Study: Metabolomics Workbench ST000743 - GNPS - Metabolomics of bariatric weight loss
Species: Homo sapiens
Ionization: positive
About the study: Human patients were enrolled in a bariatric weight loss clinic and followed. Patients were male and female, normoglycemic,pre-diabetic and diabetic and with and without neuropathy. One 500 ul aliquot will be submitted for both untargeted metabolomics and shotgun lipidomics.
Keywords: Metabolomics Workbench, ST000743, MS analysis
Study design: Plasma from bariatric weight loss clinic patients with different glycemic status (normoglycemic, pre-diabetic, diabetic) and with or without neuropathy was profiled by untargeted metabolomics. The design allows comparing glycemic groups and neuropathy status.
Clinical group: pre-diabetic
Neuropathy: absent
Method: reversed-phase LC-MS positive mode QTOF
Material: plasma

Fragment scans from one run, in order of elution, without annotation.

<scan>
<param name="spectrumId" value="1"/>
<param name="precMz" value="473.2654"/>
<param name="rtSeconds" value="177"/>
<peak_list>
<peak mz="59.0625" height="16"/>
<peak mz="88.1143" height="6"/>
<peak mz="413.2424" height="1"/>
<peak mz="413.2618" height="2"/>
<peak mz="420.3754" height="6"/>
<peak mz="420.3958" height="3"/>
<peak mz="424.3466" height="2"/>
<peak mz="432.2052" height="1"/>
<peak mz="438.4158" height="3"/>
<peak mz="473.2664" height="100"/>
</peak_list>
</scan>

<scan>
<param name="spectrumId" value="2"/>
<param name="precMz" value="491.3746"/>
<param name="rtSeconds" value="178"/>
<peak_list>
<peak mz="59.0635" height="3"/>
<peak mz="89.0599" height="3"/>
<peak mz="133.0858" height="11"/>
<peak mz="177.1108" height="4"/>
<peak mz="221.1350" height="6"/>
<peak mz="243.1496" height="2"/>
<peak mz="309.1832" height="2"/>
<peak mz="362.2313" height="2"/>
<peak mz="370.7202" height="2"/>
<peak mz="370.7389" height="4"/>
<peak mz="456.3479" height="5"/>
<peak mz="473.3826" height="3"/>
<peak mz="474.3068" height="6"/>
<peak mz="474.3412" height="8"/>
<peak mz="482.8650" height="36"/>
<peak mz="491.3734" height="100"/>
</peak_list>
</scan>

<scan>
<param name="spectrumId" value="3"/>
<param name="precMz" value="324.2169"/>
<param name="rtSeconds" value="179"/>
<peak_list>
<peak mz="149.0272" height="31"/>
<peak mz="195.1273" height="3"/>
<peak mz="205.0866" height="27"/>
<peak mz="242.2586" height="2"/>
<peak mz="279.1588" height="45"/>
<peak mz="279.1791" height="2"/>
<peak mz="289.1680" height="13"/>
<peak mz="289.2450" height="6"/>
<peak mz="324.2133" height="100"/>
</peak_list>
</scan>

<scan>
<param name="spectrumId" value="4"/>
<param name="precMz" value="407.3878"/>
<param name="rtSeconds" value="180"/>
<peak_list>
<peak mz="69.0669" height="5"/>
<peak mz="81.0678" height="5"/>
<peak mz="81.0754" height="20"/>
<peak mz="97.0993" height="17"/>
<peak mz="125.1306" height="13"/>
<peak mz="129.0455" height="6"/>
<peak mz="129.0992" height="37"/>
<peak mz="129.1049" height="32"/>
<peak mz="149.1278" height="28"/>
<peak mz="281.2417" height="38"/>
<peak mz="283.2727" height="28"/>
<peak mz="284.2630" height="98"/>
<peak mz="301.1414" height="10"/>
<peak mz="309.2858" height="10"/>
<peak mz="371.3084" height="33"/>
<peak mz="372.3140" height="43"/>
<peak mz="389.3646" height="100"/>
<peak mz="389.3919" height="11"/>
</peak_list>
</scan>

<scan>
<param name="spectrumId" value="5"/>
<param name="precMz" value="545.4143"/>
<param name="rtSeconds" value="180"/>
<peak_list>
<peak mz="183.0414" height="12"/>
<peak mz="229.0039" height="28"/>
<peak mz="379.1075" height="9"/>
<peak mz="435.1689" height="100"/>
<peak mz="545.4214" height="39"/>
</peak_list>
</scan>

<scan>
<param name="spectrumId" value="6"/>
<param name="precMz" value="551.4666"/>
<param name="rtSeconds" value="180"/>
<peak_list>
<peak mz="447.3843" height="7"/>
<peak mz="491.3328" height="5"/>
<peak mz="497.4257" height="8"/>
<peak mz="505.4662" height="7"/>
<peak mz="515.4526" height="35"/>
<peak mz="516.4153" height="7"/>
<peak mz="533.4603" height="100"/>
<peak mz="533.4915" height="8"/>
<peak mz="534.2721" height="7"/>
<peak mz="534.3091" height="8"/>
</peak_list>
</scan>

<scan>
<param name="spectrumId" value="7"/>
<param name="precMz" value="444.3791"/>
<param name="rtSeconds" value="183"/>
<peak_list>
<peak mz="59.0622" height="27"/>
<peak mz="69.0720" height="2"/>
<peak mz="149.1327" height="1"/>
<peak mz="155.1077" height="3"/>
<peak mz="165.1630" height="1"/>
<peak mz="185.1145" height="1"/>
<peak mz="191.1843" height="1"/>
<peak mz="223.2074" height="2"/>
<peak mz="251.2483" height="1"/>
<peak mz="311.2880" height="2"/>
<peak mz="345.3487" height="2"/>
<peak mz="363.3648" height="6"/>
<peak mz="372.3707" height="2"/>
<peak mz="381.3610" height="3"/>
<peak mz="381.3728" height="10"/>
<peak mz="408.3966" height="7"/>
<peak mz="409.3029" height="2"/>
<peak mz="409.3639" height="13"/>
<peak mz="426.4052" height="2"/>
<peak mz="427.3442" height="4"/>
<peak mz="427.3797" height="5"/>
<peak mz="444.3822" height="100"/>
</peak_list>
</scan>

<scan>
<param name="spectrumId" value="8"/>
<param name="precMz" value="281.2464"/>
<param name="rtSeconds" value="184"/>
<peak_list>
<peak mz="149.0228" height="51"/>
<peak mz="150.0261" height="67"/>
<peak mz="151.0272" height="100"/>
<peak mz="206.0882" height="6"/>
<peak mz="207.0922" height="17"/>
<peak mz="281.2468" height="5"/>
</peak_list>
</scan>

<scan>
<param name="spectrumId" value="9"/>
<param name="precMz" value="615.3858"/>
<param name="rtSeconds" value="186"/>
<peak_list>
<peak mz="245.2264" height="6"/>
<peak mz="246.2303" height="8"/>
<peak mz="263.2364" height="13"/>
<peak mz="264.2407" height="12"/>
<peak mz="281.2476" height="47"/>
<peak mz="282.2505" height="41"/>
<peak mz="299.2597" height="17"/>
<peak mz="300.2620" height="13"/>
<peak mz="317.2693" height="34"/>
<peak mz="318.2725" height="34"/>
<peak mz="544.4771" height="4"/>
<peak mz="562.4966" height="36"/>
<peak mz="580.5021" height="92"/>
<peak mz="598.5156" height="64"/>
<peak mz="615.3798" height="100"/>
</peak_list>
</scan>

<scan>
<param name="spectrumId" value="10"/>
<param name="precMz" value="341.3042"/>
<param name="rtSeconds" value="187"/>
<peak_list>
<peak mz="59.0685" height="4"/>
<peak mz="229.0417" height="7"/>
<peak mz="229.0502" height="5"/>
<peak mz="249.2052" height="4"/>
<peak mz="281.2496" height="16"/>
<peak mz="323.2246" height="100"/>
<peak mz="341.3059" height="19"/>
</peak_list>
</scan>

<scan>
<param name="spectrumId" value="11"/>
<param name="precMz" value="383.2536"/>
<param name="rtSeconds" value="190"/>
<peak_list>
<peak mz="301.1407" height="8"/>
<peak mz="323.2263" height="100"/>
<peak mz="383.2557" height="92"/>
</peak_list>
</scan>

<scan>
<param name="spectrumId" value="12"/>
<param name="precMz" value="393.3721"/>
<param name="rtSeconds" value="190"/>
<peak_list>
<peak mz="149.0230" height="28"/>
<peak mz="150.0253" height="24"/>
<peak mz="151.0259" height="15"/>
<peak mz="169.0353" height="5"/>
<peak mz="280.1647" height="5"/>
<peak mz="281.1676" height="4"/>
<peak mz="351.3062" height="16"/>
<peak mz="352.3160" height="100"/>
</peak_list>
</scan>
